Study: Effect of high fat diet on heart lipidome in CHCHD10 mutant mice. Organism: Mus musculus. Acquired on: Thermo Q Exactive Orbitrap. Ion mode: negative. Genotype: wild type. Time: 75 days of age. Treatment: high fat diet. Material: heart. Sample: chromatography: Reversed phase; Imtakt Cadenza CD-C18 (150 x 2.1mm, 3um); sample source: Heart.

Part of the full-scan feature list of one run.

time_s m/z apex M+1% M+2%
109 606.0757 3.7e6 19 11
109 565.0490 7.6e5 15 -
111 586.0969 5.2e6 19 4
111 485.1026 1.4e6 19 14
111 333.0598 1.1e6 9 -
111 784.1518 7.1e5 39 9
112 245.0434 4.5e6 6 -
112 347.0403 3.7e6 10 2
112 346.0563 3.6e6 11 1
112 337.0783 1.7e6 12 -
112 296.0086 7.9e5 - -
115 258.0623 1.2e6 12 -
115 213.0496 6.5e5 - -
116 228.0517 7.3e6 10 1
116 330.0472 8.4e5 - -
118 292.0590 1.5e6 - -
118 323.0888 1.0e6 26 -
118 308.0328 9.1e5 - -
118 377.0861 9.0e5 - -
119 286.9782 1.2e7 4 11
119 271.0043 9.6e6 4 10
119 303.0505 2.8e6 9 28
119 293.0428 1.5e6 5 -
119 215.0330 1.5e6 10 34
119 277.0590 1.5e6 - -
119 596.9462 1.3e6 17 33
119 449.9490 1.3e6 - -
119 558.9897 1.2e6 15 24
119 309.0168 1.2e6 - -
119 507.9075 1.1e6 - -
119 418.0011 9.5e5 - -
119 580.9721 9.0e5 - -
119 325.0324 8.4e5 - -
119 214.0238 8.2e5 - -
119 207.9688 8.0e5 - -
119 466.1238 7.9e5 - -
119 330.9988 7.5e5 - -
119 344.9368 7.4e5 - -
119 259.9824 6.9e5 - -
119 612.9205 6.9e5 - -
119 523.8816 6.4e5 - -
119 491.9337 6.3e5 - -
120 267.0737 4.7e7 11 1
120 392.0886 5.0e6 14 -
120 381.0667 3.7e6 15 -
120 249.0222 3.7e6 - -
120 430.0442 3.1e6 14 12
120 433.9749 1.9e6 5 20
120 414.0705 1.8e6 14 -
120 293.0332 1.7e6 - -
120 335.0612 1.7e6 13 -
120 351.0351 1.6e6 - -
120 537.0077 1.1e6 14 23
120 574.9637 1.1e6 14 27
120 341.0062 8.9e5 - -
120 259.9403 8.7e5 - -
120 436.0982 6.9e5 - -
120 243.9664 6.2e5 - -
121 380.0826 5.2e6 14 -
121 302.0664 5.0e6 10 33
121 368.0770 4.8e6 12 4
121 357.0554 4.6e6 13 -
121 391.1046 2.0e6 12 -
121 282.0846 1.1e6 13 -
122 312.0953 5.7e6 12 2
122 279.0391 2.8e6 11 32
122 243.0623 1.8e6 11 -
122 305.0128 1.3e6 14 -
122 266.0898 8.2e5 20 -
122 514.2847 6.6e5 34 -
123 226.9966 1.6e6 6 34
125 356.1216 1.8e6 - -
125 333.0943 9.8e5 17 -
127 218.1035 1.6e6 12 -
127 277.0738 6.7e5 - -
134 514.2852 6.9e5 28 4
197 374.2453 5.0e6 22 3
197 420.2511 3.0e6 24 3
197 437.2411 1.7e6 22 4
197 410.2222 1.2e6 22 30
235 297.1536 7.6e5 18 5
237 265.1485 6.7e5 13 4
258 568.2696 7.8e5 31 7
267 619.2902 4.4e6 34 7
270 311.1693 2.3e6 18 5
299 507.2733 1.2e6 27 6
301 612.3314 1.2e7 35 8
301 680.3190 7.4e5 38 9
312 325.1845 3.4e6 19 2
313 507.2729 7.1e5 26 -
314 524.2784 2.0e7 30 5
314 588.3311 1.8e7 32 7
314 656.3187 9.3e5 33 8
314 592.2660 8.1e5 29 8
316 297.2435 7.9e5 24 2
316 486.3438 7.6e5 27 -
321 632.3184 1.5e6 33 6
321 616.3027 6.9e5 34 -
322 564.3309 3.2e7 30 6
322 581.3211 1.2e6 31 6
322 504.3098 1.1e6 23 4
322 1083.6638 7.0e5 53 21
324 614.3468 1.8e6 35 6
326 500.2787 1.2e7 29 5
327 568.2659 6.5e5 29 9
328 552.2736 1.4e6 35 6
333 571.2891 1.1e6 31 6
334 564.3310 1.7e7 - -
334 476.2784 6.9e6 27 4
334 319.2279 1.7e6 23 3
334 504.3099 6.3e5 26 7
335 526.2946 1.1e6 30 -
340 339.2000 2.9e6 20 5
342 590.3471 1.6e6 33 7
342 614.3470 1.4e6 34 8
342 597.3052 8.5e5 30 8
344 509.2887 2.6e6 25 5
348 483.2734 2.3e6 25 5
354 526.2946 1.6e6 31 6
356 540.3315 3.0e6 28 5
361 616.3628 8.1e5 32 7
361 489.2782 7.2e5 32 5
365 573.3903 1.6e6 - -
365 299.2592 6.5e5 21 3
366 634.3342 1.4e6 29 8
366 583.3366 8.3e5 26 5
367 566.3464 1.7e7 30 7
368 1061.6795 8.4e5 50 17
369 676.3057 6.3e5 31 8
369 452.2783 6.2e5 22 -
370 540.3307 4.5e7 29 6
370 480.3098 1.9e6 28 5
370 1035.6638 1.7e6 58 19
370 592.3028 7.4e5 - -
372 608.3183 2.7e6 30 8
372 557.3207 1.7e6 27 6
373 528.3097 8.2e5 31 100
377 573.3902 3.2e7 31 6
377 641.3779 2.1e6 26 5
377 513.3691 1.0e6 53 15
377 1101.7822 7.7e5 52 20
379 485.3378 5.5e6 24 4
379 572.3842 2.1e6 - -
379 590.3806 1.1e6 30 6
379 592.3623 9.4e5 35 7
380 567.3500 3.2e6 - -
380 478.2939 1.8e6 25 -
383 452.2785 8.4e6 24 4
383 520.2658 7.5e5 21 -
388 295.2279 6.5e5 21 -
390 485.3378 4.3e7 25 4
390 553.3255 2.5e6 28 6
390 971.6834 2.0e6 49 15
390 570.3162 1.2e6 25 7
390 993.6653 1.0e6 47 14
390 583.3154 6.4e5 21 -
391 484.3317 2.7e6 - -
391 964.6389 7.3e5 66 18
391 621.3129 6.6e5 32 7
393 478.2941 1.1e7 27 4
393 546.2816 7.5e5 24 -
396 524.3357 1.7e6 29 6
397 599.3206 3.1e7 32 7
397 667.3083 1.5e6 29 7
401 524.2999 1.5e6 26 5
401 698.2873 8.2e5 40 7
406 390.2689 7.6e5 21 4
407 621.3355 8.5e5 44 11
407 554.3471 6.6e5 29 6
414 436.2839 5.2e6 24 4
415 511.3047 6.2e5 27 6
424 462.3000 2.2e6 26 4
430 568.3630 2.6e6 32 6
447 297.2434 1.5e6 19 -
448 508.3407 3.5e6 27 7
448 637.3531 1.4e6 - -
448 1159.7131 1.3e6 71 22
449 568.3620 9.4e7 30 6
449 1091.7257 5.1e6 59 18
449 480.3095 2.8e6 27 7
449 585.3519 2.7e6 32 8
449 558.3333 1.4e6 36 27
449 1108.7160 6.3e5 60 26
451 636.3495 4.3e6 - -
451 620.3339 9.9e5 44 14
453 704.3372 9.2e5 32 -
457 485.0691 1.8e6 26 10
458 557.1088 9.0e5 33 16
468 480.3097 4.8e7 26 4
468 548.2972 3.6e6 29 5
468 961.6270 2.7e6 55 15
468 565.2878 1.6e6 27 6
468 983.6090 1.4e6 53 21
468 616.2848 9.5e5 30 7
468 578.2871 6.8e5 34 7
476 327.2334 1.2e6 24 3
485 649.3674 7.7e5 36 8
503 303.2335 1.0e6 22 3
510 464.3152 4.3e6 25 4
537 604.3652 8.5e5 36 6
537 825.1098 6.3e5 45 26
537 842.0997 6.2e5 48 29
558 465.3049 6.4e6 30 4
558 550.2830 7.6e5 33 4
652 606.3810 6.9e5 33 8
654 632.3966 6.3e5 35 7
688 923.5081 1.2e6 52 17
688 817.5048 6.9e5 52 16
738 769.5042 2.2e6 47 13
752 830.5000 7.7e5 49 15
784 819.5203 7.5e5 52 15
820 898.5619 1.7e6 56 17
820 824.5460 7.2e5 50 13
827 881.5201 1.8e6 65 27
827 769.5037 8.2e5 48 -
837 848.5461 7.2e5 48 16
842 771.5189 5.3e6 47 13
847 806.4985 8.5e5 53 -
851 745.5506 2.0e6 47 12
854 874.5606 3.6e7 56 16
854 1010.5354 8.2e5 58 17
855 942.5478 3.5e6 56 18
855 864.5326 8.5e5 57 45
856 891.5505 1.8e6 55 18
857 832.5139 1.3e6 - -
864 857.5190 1.4e7 52 16
865 925.5064 1.2e6 50 15
870 810.5084 9.5e5 56 14
873 883.5346 1.8e7 54 16
873 951.5221 1.4e6 56 19
873 848.5454 6.3e5 50 -
875 760.4927 1.6e6 51 14
877 774.5296 1.3e6 46 13
889 833.5193 5.9e6 49 14
892 986.5353 6.4e5 58 21
893 850.5607 2.8e7 54 16
893 918.5480 2.8e6 50 18
893 840.5323 6.9e5 59 40
895 867.5505 1.5e6 49 16
895 808.5139 9.8e5 51 -
898 859.5340 6.7e6 51 16
902 876.5760 2.1e6 56 20
903 800.5455 1.7e6 50 14
903 824.5453 1.2e6 53 -
904 786.5082 2.2e7 50 15
905 854.4957 2.1e6 55 15
906 769.5030 7.3e5 48 -
906 871.4856 7.2e5 48 14
907 790.5024 1.1e6 54 20
910 733.5506 1.8e6 43 12
914 736.4926 1.6e6 49 13
918 962.5354 6.9e5 59 -
919 894.5480 3.1e6 54 41
920 843.5503 1.7e6 52 -
920 816.5325 9.0e5 52 41
921 826.5609 4.3e7 53 61
927 859.5342 1.6e6 - -
932 745.5029 1.6e7 46 13
932 813.4908 1.3e6 47 16
933 763.5609 1.1e6 48 14
935 885.5506 1.4e6 47 16
935 1195.7321 1.1e6 68 27
939 871.5345 2.4e6 51 15
939 771.5183 1.9e6 48 -
941 812.5235 6.3e5 52 16
942 1179.7372 5.3e6 64 24
942 712.4927 7.8e5 49 11
944 775.5215 8.3e5 56 15
944 931.4950 7.2e5 102 -
945 762.5080 1.0e7 49 14
945 830.4966 1.0e6 52 17
946 753.5419 1.4e7 43 11
946 752.5359 1.0e6 - -
951 773.5338 6.1e6 45 10
952 788.5204 1.6e6 51 -
953 869.5562 6.2e5 45 -
959 1205.7523 9.8e5 69 -
960 850.5605 1.7e8 53 16
960 918.5479 4.1e6 55 18
960 840.5324 1.8e6 40 40
961 867.5502 2.3e6 53 -
961 790.5377 1.4e6 53 19
962 1546.1059 8.0e5 94 48
964 740.5464 2.6e7 42 11
964 739.5408 1.7e6 - -
968 876.5759 1.3e7 53 16
971 909.5499 1.8e7 55 18
971 738.5082 9.9e6 46 12
976 770.5130 9.6e6 50 14
981 750.5286 3.9e6 45 13
982 815.5537 3.4e6 48 12
982 764.5557 2.3e6 45 10
983 1450.1327 1.2e6 94 44
983 737.5375 1.1e6 42 -
984 747.5661 6.4e7 45 12
984 687.5404 1.5e6 53 13
985 902.5920 7.1e5 59 19
986 1537.0953 2.5e6 103 55
988 856.5105 3.1e6 53 15
989 834.5292 1.6e8 53 16
992 782.6380 1.3e7 43 12
992 776.5451 3.6e6 49 17
992 744.4980 9.6e5 - -
994 843.5491 1.4e6 58 -
994 816.5320 1.3e6 58 60
996 826.5609 2.0e8 51 14
996 894.5473 2.9e6 48 19
996 766.5380 1.6e6 55 13
996 723.4967 1.2e6 38 -
996 848.5431 1.2e6 50 -
1001 885.5499 4.4e8 52 16
1001 773.5815 7.2e6 51 14
1001 953.5368 3.2e6 61 19
1001 221.3900 1.2e6 - -
1004 852.5761 3.9e7 53 15
1005 1544.0686 9.3e5 101 -
1005 886.4816 9.2e5 - -
1005 920.5672 6.2e5 52 -
1007 762.5079 1.3e8 48 13
1007 911.5653 7.4e6 56 19
1007 1526.0213 1.8e6 74 52
1008 830.4970 1.8e6 48 22
1008 1570.0826 8.5e5 138 -
1009 1552.0370 1.7e6 100 46
1012 746.5132 2.1e6 - -
1012 856.5115 1.7e6 61 18
1013 788.5240 1.2e8 50 13
1013 1578.0507 1.1e6 124 52
1014 1520.0692 1.1e6 107 74
1014 585.3287 9.9e5 - -
1016 1546.0849 4.3e6 110 49
1017 834.5654 2.9e7 52 15
1017 1560.1221 7.5e6 99 49
1017 870.5478 3.1e6 53 19
1017 742.5389 2.8e6 41 13
1017 792.5327 2.1e6 41 41
1017 1592.1273 1.4e6 79 60
1017 879.5952 1.2e6 32 -
1019 802.5608 2.7e8 48 13
1019 819.5511 2.0e6 - -
1019 721.5032 1.8e6 37 -
1019 200.6424 7.4e5 - -
1019 772.5297 7.1e5 - -
1020 699.4966 9.7e5 32 -
1021 861.5497 5.5e7 52 15
1021 810.5291 4.0e7 46 14
1021 1505.0781 1.8e6 92 43
1021 1568.0907 1.5e6 96 -
1022 747.5185 7.7e7 45 12
1022 1586.1369 2.6e6 100 54
1022 820.5533 8.8e5 - -
1023 1496.0425 7.1e5 113 52
1024 828.5763 1.1e8 50 14
1024 860.5809 2.3e6 - -
1024 768.5545 1.1e6 52 23
1024 865.5801 1.0e6 30 13
1024 1594.1056 7.0e5 87 45
1027 836.5435 9.6e6 51 16
1027 1531.0935 1.3e6 94 45
1028 896.5640 2.0e6 53 20
1028 814.5395 2.0e6 48 17
1028 824.5450 1.8e6 54 -
1028 818.5475 1.0e6 - -
1028 815.5054 6.8e5 48 -
1030 845.5664 9.6e5 - -
1033 797.5343 2.5e6 52 -
1035 749.5811 4.5e6 44 13
1035 722.5137 7.8e5 39 11
1035 904.5697 6.8e5 51 18
1035 1522.0844 6.4e5 - -
1036 878.5921 2.0e6 62 -
1037 738.5085 7.5e7 46 11
1037 836.5808 1.8e7 51 16
1037 806.4959 2.1e6 37 -
1037 1478.0230 7.7e5 98 64
1038 818.5344 2.1e6 - -
1040 852.5761 2.6e7 53 -
1040 786.5292 2.3e7 48 -
1040 862.5969 3.2e6 57 16
1040 1504.0381 1.5e6 96 49
1040 920.5645 6.2e5 48 -
1042 1572.1006 7.8e5 101 71
1044 764.5238 1.3e8 48 13
1044 832.5116 2.8e6 46 -
1044 1530.0518 2.1e6 93 60
1044 1548.0989 1.0e6 85 52
1045 797.6046 1.7e7 45 11
1045 911.5657 4.5e6 63 20
1045 796.5980 1.1e6 - -
1046 761.5822 3.0e6 52 14
1048 887.5656 7.7e7 53 16
1048 790.5369 4.9e6 49 16
1050 810.5655 2.2e7 51 14
1050 1223.7632 1.7e6 63 28
1050 955.5533 1.0e6 52 25
1054 1207.7685 8.1e6 73 27
1054 840.5763 5.2e6 51 15
1054 776.5504 7.7e5 19 -
1055 782.4957 1.2e6 43 11
1056 714.5082 5.0e7 44 11
